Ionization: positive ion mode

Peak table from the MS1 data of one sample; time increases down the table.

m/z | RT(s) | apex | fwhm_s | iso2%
187.055 | 18 | 2.3e4 | 2 | 15
273.951 | 18 | 1.5e4 | 2 | -
171.100 | 18 | 1.5e4 | 2 | -
145.006 | 18 | 7.2e3 | 2 | -
369.679 | 18 | 5.6e3 | 2 | -
186.034 | 18 | 4.9e3 | 2 | -
206.619 | 18 | 4.6e3 | 2 | -
202.628 | 18 | 4.6e3 | 2 | -
177.568 | 18 | 3.3e3 | 2 | -
257.975 | 18 | 2.2e4 | 3 | -
242.999 | 18 | 2.2e4 | 1 | -
178.121 | 18 | 2.1e4 | 2 | -
239.966 | 18 | 2.0e4 | 2 | -
199.610 | 18 | 1.8e4 | 2 | -
198.938 | 18 | 1.8e4 | 2 | -
169.045 | 18 | 1.7e4 | 1 | -
244.165 | 18 | 1.7e4 | 2 | -
301.036 | 18 | 1.4e4 | 1 | -
255.938 | 18 | 1.4e4 | 1 | -
146.028 | 18 | 1.3e4 | 1 | -
186.632 | 18 | 1.2e4 | 2 | -
261.011 | 18 | 9.5e3 | 1 | -
262.007 | 18 | 8.5e3 | 1 | -
126.996 | 18 | 8.1e3 | 2 | -
323.091 | 18 | 7.6e3 | 2 | -
168.564 | 18 | 7.4e3 | 2 | -
168.022 | 18 | 7.1e3 | 2 | -
300.072 | 18 | 6.6e3 | 2 | -
341.103 | 18 | 5.3e3 | 1 | -
73.531 | 18 | 5.2e3 | 2 | -
197.618 | 18 | 4.8e3 | 2 | -
275.987 | 18 | 4.5e3 | 2 | -
83.013 | 18 | 3.6e3 | 2 | -
204.134 | 19 | 2.0e4 | 1 | -
224.989 | 19 | 1.3e4 | 1 | -
225.985 | 19 | 1.3e4 | 1 | -
372.261 | 19 | 1.3e4 | 2 | -
109.073 | 19 | 1.2e4 | 2 | -
126.100 | 19 | 1.0e4 | 2 | -
84.079 | 19 | 2.3e4 | 1 | -
218.148 | 19 | 1.6e4 | 2 | -
432.201 | 19 | 8.3e3 | 1 | -
185.113 | 19 | 5.1e3 | 1 | -
404.994 | 19 | 2.0e4 | 1 | -
427.152 | 19 | 1.8e4 | 1 | -
169.093 | 19 | 1.7e4 | 1 | -
443.126 | 19 | 1.4e4 | 1 | -
524.996 | 19 | 1.2e4 | 1 | -
420.971 | 19 | 9.1e3 | 1 | -
356.909 | 19 | 6.2e3 | 1 | -
337.007 | 19 | 5.8e3 | 1 | -
408.919 | 19 | 5.7e3 | 1 | -
320.870 | 20 | 2.1e4 | 2 | -
479.004 | 20 | 2.0e4 | 1 | -
531.019 | 20 | 1.8e4 | 1 | -
494.978 | 20 | 1.7e4 | 2 | -
200.039 | 20 | 1.6e4 | 2 | -
614.979 | 20 | 1.3e4 | 1 | -
630.953 | 20 | 1.2e4 | 1 | -
456.845 | 20 | 9.6e3 | 2 | -
508.860 | 20 | 8.1e3 | 1 | -
209.047 | 20 | 8.1e3 | 1 | -
644.831 | 20 | 7.6e3 | 1 | -
411.015 | 20 | 7.6e3 | 2 | -
492.885 | 20 | 7.1e3 | 1 | -
189.159 | 20 | 6.7e3 | 2 | -
524.835 | 20 | 6.6e3 | 2 | -
660.811 | 20 | 6.3e3 | 1 | -
712.826 | 20 | 5.9e3 | 1 | -
361.000 | 20 | 5.7e3 | 2 | -
560.869 | 20 | 5.5e3 | 1 | -
291.010 | 20 | 5.5e3 | 1 | -
178.057 | 20 | 5.3e3 | 2 | -
188.174 | 20 | 4.6e3 | 2 | -
696.851 | 20 | 4.1e3 | 1 | -
870.790 | 20 | 2.1e4 | 1 | -
886.764 | 20 | 2.1e4 | 1 | -
766.763 | 20 | 1.8e4 | 1 | -
834.752 | 20 | 1.7e4 | 1 | -
786.831 | 20 | 1.7e4 | 1 | -
342.860 | 20 | 1.5e4 | 1 | -
310.911 | 20 | 1.5e4 | 1 | -
562.800 | 20 | 1.5e4 | 1 | -
902.739 | 20 | 1.4e4 | 1 | -
498.903 | 20 | 1.4e4 | 1 | -
578.938 | 20 | 1.4e4 | 1 | -
124.921 | 20 | 1.3e4 | 1 | -
566.893 | 20 | 1.3e4 | 1 | -
412.849 | 20 | 1.0e4 | 1 | -
616.812 | 20 | 8.7e3 | 1 | -
448.889 | 20 | 8.5e3 | 1 | -
548.823 | 20 | 8.2e3 | 1 | -
532.851 | 20 | 8.0e3 | 1 | -
90.975 | 20 | 7.9e3 | 2 | -
374.973 | 20 | 7.8e3 | 1 | -
336.845 | 20 | 7.6e3 | 1 | -
684.802 | 20 | 7.3e3 | 1 | -
510.950 | 20 | 7.1e3 | 1 | -
496.810 | 20 | 6.9e3 | 1 | -
351.989 | 20 | 5.7e3 | 1 | -
646.928 | 20 | 5.7e3 | 2 | -
564.962 | 20 | 4.3e3 | 1 | -
507.009 | 20 | 4.0e3 | 1 | -
367.962 | 20 | 4.0e3 | 1 | -
676.780 | 20 | 3.6e3 | 1 | -
371.031 | 20 | 1.3e4 | 1 | -
387.005 | 20 | 9.5e3 | 1 | -
201.933 | 21 | 1.4e4 | 1 | -
213.073 | 21 | 8.1e3 | 2 | -
197.100 | 21 | 8.0e3 | 2 | -
179.089 | 21 | 6.1e3 | 2 | -
321.932 | 21 | 5.4e3 | 2 | -
212.850 | 21 | 3.5e3 | 1 | -
180.901 | 21 | 1.9e4 | 1 | -
164.928 | 21 | 1.7e4 | 2 | -
185.958 | 21 | 1.2e4 | 2 | -
156.074 | 21 | 2.2e4 | 1 | -
110.069 | 21 | 1.6e4 | 1 | -
304.160 | 21 | 1.3e4 | 2 | -
353.053 | 21 | 1.2e4 | 1 | -
169.057 | 21 | 1.1e4 | 1 | -
326.012 | 21 | 9.9e3 | 1 | -
152.029 | 21 | 9.3e3 | 2 | -
151.046 | 21 | 9.0e3 | 1 | -
263.012 | 21 | 8.6e3 | 2 | -
348.959 | 21 | 8.0e3 | 2 | -
333.176 | 21 | 7.7e3 | 2 | -
246.180 | 21 | 6.7e3 | 2 | -
290.145 | 21 | 6.7e3 | 1 | -
196.874 | 21 | 6.2e3 | 3 | -
468.918 | 21 | 5.8e3 | 2 | -
162.953 | 21 | 4.9e3 | 1 | -
451.997 | 21 | 4.8e3 | 1 | -
137.068 | 21 | 4.6e3 | 1 | -
346.208 | 21 | 3.8e3 | 1 | -
424.958 | 21 | 3.6e3 | 2 | -
291.129 | 22 | 2.0e4 | 1 | -
84.042 | 22 | 1.8e4 | 1 | -
159.076 | 22 | 1.7e4 | 1 | -
305.000 | 22 | 1.2e4 | 2 | -
265.020 | 22 | 1.1e4 | 3 | -
320.975 | 22 | 1.0e4 | 3 | -
331.197 | 22 | 8.6e3 | 1 | -
301.185 | 22 | 7.7e3 | 1 | -
192.023 | 22 | 7.2e3 | 2 | -
425.879 | 22 | 6.3e3 | 1 | -
361.180 | 22 | 5.7e3 | 1 | -
164.006 | 22 | 4.6e3 | 2 | -
458.013 | 22 | 4.6e3 | 1 | -
290.961 | 22 | 4.5e3 | 2 | -
341.987 | 22 | 4.5e3 | 1 | -
440.933 | 22 | 4.1e3 | 2 | -
497.056 | 22 | 3.6e3 | 1 | -
276.157 | 22 | 3.5e3 | 2 | -
253.007 | 22 | 1.9e4 | 2 | -
381.079 | 22 | 1.6e4 | 2 | -
298.991 | 22 | 9.4e3 | 1 | -
414.975 | 22 | 7.5e3 | 2 | -
315.200 | 22 | 6.1e3 | 3 | -
274.989 | 22 | 5.6e3 | 2 | -
511.101 | 22 | 4.5e3 | 2 | -
398.837 | 22 | 4.4e3 | 2 | -
346.035 | 22 | 3.4e3 | 1 | -
112.998 | 22 | 2.3e4 | 2 | -
324.047 | 22 | 7.1e3 | 2 | -
80.972 | 22 | 6.3e3 | 3 | -
97.026 | 22 | 4.5e3 | 2 | -
261.038 | 22 | 4.2e3 | 2 | -
114.063 | 22 | 1.5e4 | 2 | -
178.142 | 22 | 9.7e3 | 2 | -
370.073 | 22 | 7.7e3 | 2 | -
129.063 | 22 | 5.6e3 | 2 | -
154.056 | 22 | 4.9e3 | 1 | -
305.963 | 22 | 3.7e3 | 2 | -
543.135 | 23 | 2.3e4 | 2 | -
465.051 | 23 | 1.3e4 | 2 | -
428.096 | 23 | 8.9e3 | 2 | -
138.053 | 23 | 5.2e3 | 2 | -
471.059 | 23 | 4.8e3 | 2 | -
487.030 | 23 | 4.6e3 | 2 | -
354.078 | 23 | 4.2e3 | 2 | -
641.107 | 23 | 3.7e3 | 3 | -
249.989 | 23 | 3.3e3 | 2 | -
102.089 | 23 | 1.9e4 | 1 | -
274.093 | 23 | 1.5e4 | 2 | -
705.188 | 23 | 8.6e3 | 2 | -
228.978 | 23 | 7.7e3 | 2 | -
329.193 | 23 | 7.1e3 | 2 | -
429.092 | 23 | 5.8e3 | 2 | -
369.249 | 23 | 5.5e3 | 2 | -
248.162 | 23 | 3.7e3 | 3 | -
230.094 | 23 | 2.1e4 | 2 | -
174.111 | 23 | 1.9e4 | 1 | -
360.224 | 23 | 1.8e4 | 2 | -
247.041 | 23 | 1.5e4 | 3 | -
186.107 | 23 | 1.3e4 | 2 | -
517.263 | 23 | 1.1e4 | 2 | -
542.370 | 23 | 8.2e3 | 1 | -
272.173 | 23 | 7.1e3 | 2 | -
514.303 | 23 | 6.8e3 | 2 | -
374.219 | 23 | 5.7e3 | 2 | -
386.239 | 23 | 5.1e3 | 1 | -
303.201 | 23 | 5.1e3 | 2 | -
851.269 | 23 | 4.9e3 | 2 | -
417.246 | 23 | 4.9e3 | 3 | -
504.275 | 23 | 4.8e3 | 2 | -
572.381 | 23 | 4.8e3 | 1 | -
402.238 | 23 | 4.1e3 | 2 | -
331.205 | 23 | 4.0e3 | 1 | -
403.235 | 23 | 3.8e3 | 2 | -
317.192 | 23 | 3.6e3 | 1 | -
471.331 | 23 | 3.3e3 | 2 | -
353.093 | 23 | 3.3e3 | 1 | -
361.184 | 24 | 2.2e4 | 2 | -
212.100 | 24 | 2.2e4 | 1 | -
238.162 | 24 | 2.2e4 | 2 | -
112.048 | 24 | 2.0e4 | 1 | -
348.069 | 24 | 1.7e4 | 2 | -
346.040 | 24 | 1.4e4 | 2 | -
327.067 | 24 | 1.3e4 | 2 | 13
324.057 | 24 | 1.2e4 | 2 | -
188.126 | 24 | 8.7e3 | 2 | -
282.188 | 24 | 8.5e3 | 2 | -
343.209 | 24 | 7.8e3 | 1 | -
273.004 | 24 | 7.2e3 | 2 | -
136.060 | 24 | 7.1e3 | 1 | -
201.051 | 24 | 6.8e3 | 2 | -
125.068 | 24 | 6.4e3 | 2 | -
375.224 | 24 | 6.1e3 | 2 | -
127.013 | 24 | 5.9e3 | 2 | -
363.189 | 24 | 5.8e3 | 2 | -
362.012 | 24 | 5.7e3 | 2 | -
314.085 | 24 | 5.7e3 | 2 | -
430.239 | 24 | 5.6e3 | 2 | -
429.741 | 24 | 5.5e3 | 2 | -
404.178 | 24 | 5.4e3 | 2 | -
484.120 | 24 | 5.0e3 | 2 | -
271.687 | 24 | 4.4e3 | 2 | -
358.699 | 24 | 4.4e3 | 2 | -
373.221 | 24 | 4.4e3 | 1 | -
418.266 | 24 | 4.3e3 | 2 | -
190.142 | 24 | 1.4e4 | 2 | -
275.933 | 24 | 6.8e3 | 6 | -
234.905 | 24 | 4.6e3 | 5 | -
245.013 | 24 | 4.5e3 | 3 | -
172.131 | 24 | 4.1e3 | 2 | -
221.029 | 24 | 4.0e3 | 3 | -
288.200 | 24 | 3.5e3 | 2 | -
145.047 | 24 | 8.4e3 | 2 | -
223.959 | 24 | 4.9e3 | 2 | -
204.380 | 24 | 4.7e3 | 1 | -
161.978 | 25 | 1.0e4 | 9 | -
131.928 | 25 | 4.7e3 | 8 | -
207.984 | 25 | 4.5e3 | 11 | -
193.928 | 25 | 9.4e3 | 9 | -
270.952 | 25 | 6.8e3 | 6 | -
179.988 | 25 | 5.2e3 | 10 | -
205.988 | 25 | 4.7e3 | 3 | -
154.940 | 25 | 3.5e3 | 3 | -
130.525 | 26 | 5.8e3 | 8 | -
236.070 | 26 | 2.0e4 | 7 | -
204.996 | 26 | 3.9e3 | 8 | -
139.531 | 26 | 4.9e3 | 9 | -
185.112 | 26 | 4.2e3 | 6 | -
218.983 | 27 | 1.3e4 | 3 | -
223.962 | 27 | 5.0e3 | 5 | -
169.034 | 27 | 3.8e3 | 4 | -
195.967 | 28 | 2.3e4 | 9 | -
218.980 | 28 | 1.4e4 | 5 | -
172.973 | 29 | 7.1e3 | 3 | -
232.010 | 29 | 4.1e3 | 4 | -
236.995 | 29 | 4.0e3 | 7 | -
123.038 | 29 | 5.2e3 | 6 | -
156.039 | 30 | 5.2e3 | 9 | -
255.942 | 30 | 3.8e3 | 3 | -
212.089 | 30 | 3.9e3 | 3 | -
112.005 | 30 | 3.8e3 | 6 | -
111.008 | 30 | 3.7e3 | 7 | -
165.045 | 30 | 3.6e3 | 6 | -
110.007 | 31 | 2.1e4 | 7 | -
160.985 | 31 | 5.5e3 | 5 | -
146.025 | 31 | 5.0e3 | 4 | -
266.885 | 31 | 3.7e3 | 2 | -
298.038 | 31 | 1.4e4 | 3 | -
239.000 | 31 | 8.9e3 | 2 | -
159.968 | 31 | 6.5e3 | 5 | -
280.026 | 31 | 5.7e3 | 3 | -
192.033 | 31 | 4.4e3 | 3 | -
141.000 | 31 | 2.0e4 | 7 | -
198.940 | 31 | 1.8e4 | 1 | -
299.046 | 31 | 1.6e4 | 2 | -
88.020 | 31 | 1.2e4 | 1 | -
223.032 | 32 | 1.8e4 | 3 | -
201.052 | 32 | 7.5e3 | 2 | -
160.133 | 32 | 7.4e3 | 3 | -
125.070 | 32 | 6.7e3 | 2 | -
277.103 | 32 | 6.6e3 | 3 | -
336.972 | 32 | 5.5e3 | 3 | -
127.013 | 32 | 5.0e3 | 2 | -
202.039 | 32 | 6.6e3 | 2 | -
196.988 | 32 | 8.9e3 | 1 | -
515.143 | 32 | 5.3e3 | 2 | -
329.029 | 32 | 4.8e3 | 2 | -
361.184 | 33 | 1.9e4 | 2 | -
327.066 | 33 | 1.6e4 | 3 | -
324.059 | 33 | 1.2e4 | 2 | -
162.113 | 33 | 1.1e4 | 3 | -
346.038 | 33 | 7.1e3 | 2 | -
174.149 | 33 | 8.3e3 | 2 | -
316.989 | 33 | 6.5e3 | 3 | -
186.116 | 33 | 5.7e3 | 3 | -
362.008 | 33 | 5.6e3 | 3 | -
110.976 | 33 | 2.3e4 | 3 | -
309.048 | 33 | 1.6e4 | 2 | -
119.019 | 33 | 1.3e4 | 2 | -
173.012 | 33 | 6.9e3 | 2 | -
191.981 | 33 | 6.2e3 | 3 | -
247.057 | 33 | 5.6e3 | 1 | -
260.043 | 33 | 4.9e3 | 3 | -
353.015 | 33 | 4.4e3 | 2 | -
180.544 | 33 | 4.1e3 | 3 | -
315.022 | 33 | 4.1e3 | 2 | -
267.983 | 33 | 4.1e3 | 3 | -
185.029 | 33 | 4.0e3 | 2 | -
211.036 | 33 | 3.7e3 | 2 | -
248.942 | 33 | 3.6e3 | 2 | -
136.025 | 34 | 1.6e4 | 3 | -
297.012 | 34 | 7.9e3 | 2 | -
154.035 | 34 | 7.4e3 | 2 | -
393.002 | 34 | 7.1e3 | 3 | -
139.017 | 34 | 6.3e3 | 7 | -
206.034 | 34 | 6.1e3 | 2 | -
183.007 | 34 | 6.1e3 | 2 | -
252.988 | 34 | 5.6e3 | 3 | -
160.017 | 34 | 5.0e3 | 2 | -
365.006 | 34 | 4.9e3 | 2 | -
377.022 | 34 | 4.9e3 | 2 | -
459.006 | 34 | 4.8e3 | 2 | -
146.996 | 34 | 4.3e3 | 3 | -
249.049 | 34 | 4.1e3 | 3 | -
354.938 | 34 | 3.8e3 | 3 | -
161.011 | 34 | 3.5e3 | 1 | -
172.044 | 34 | 3.3e3 | 2 | -
346.996 | 34 | 2.2e4 | 2 | -
302.972 | 34 | 1.0e4 | 3 | -
167.510 | 34 | 7.5e3 | 3 | -
158.504 | 34 | 7.2e3 | 3 | -
174.002 | 34 | 5.0e3 | 2 | -
249.046 | 34 | 4.2e3 | 12 | -
134.119 | 34 | 1.7e4 | 2 | -
148.043 | 34 | 8.2e3 | 2 | -
320.979 | 34 | 3.4e3 | 3 | -
261.057 | 34 | 6.7e3 | 7 | -
461.273 | 34 | 5.9e3 | 3 | -
96.044 | 34 | 4.0e3 | 2 | -
271.687 | 34 | 3.7e3 | 3 | -
96.960 | 34 | 3.3e3 | 107 | -
265.026 | 35 | 2.0e4 | 2 | -
360.225 | 35 | 3.4e3 | 3 | -
190.143 | 35 | 9.6e3 | 3 | -
324.045 | 35 | 6.3e3 | 2 | -
231.138 | 35 | 6.2e3 | 3 | -
295.067 | 35 | 1.1e4 | 3 | -
258.943 | 35 | 5.9e3 | 5 | -
205.021 | 36 | 1.8e4 | 3 | 12
409.003 | 36 | 7.8e3 | 2 | -
311.033 | 36 | 7.1e3 | 2 | -
120.020 | 36 | 6.3e3 | 3 | -
216.020 | 36 | 3.9e3 | 3 | -
237.989 | 36 | 2.0e4 | 3 | -
193.003 | 36 | 1.8e4 | 4 | -
272.967 | 36 | 1.7e4 | 3 | -
357.037 | 36 | 1.2e4 | 2 | -
374.026 | 36 | 1.2e4 | 3 | -
137.889 | 36 | 9.7e3 | 2 | -
117.519 | 36 | 8.7e3 | 3 | -
108.513 | 36 | 6.8e3 | 3 | -
239.006 | 36 | 5.8e3 | 3 | -
126.524 | 36 | 3.5e3 | 3 | -
94.040 | 36 | 3.5e3 | 3 | -
433.043 | 36 | 6.8e3 | 2 | -
88.000 | 36 | 3.5e3 | 3 | -
338.034 | 37 | 5.3e3 | 5 | -
297.007 | 37 | 4.5e3 | 3 | -
282.191 | 37 | 5.4e3 | 3 | -
282.188 | 38 | 6.6e3 | 2 | -
126.992 | 38 | 3.4e3 | 7 | -
128.951 | 38 | 1.9e4 | 318 | -
236.073 | 39 | 1.7e4 | 4 | -
255.942 | 39 | 3.9e3 | 3 | -
273.955 | 40 | 5.1e3 | 5 | -
181.059 | 40 | 9.5e3 | 3 | -
282.119 | 40 | 7.2e3 | 3 | -
405.208 | 40 | 9.6e3 | 3 | -
158.154 | 41 | 1.5e4 | 3 | -
273.038 | 41 | 6.4e3 | 3 | -
202.517 | 41 | 5.4e3 | 5 | -
227.035 | 41 | 4.1e3 | 3 | -
269.529 | 41 | 3.6e3 | 3 | -
130.050 | 41 | 1.9e4 | 4 | -
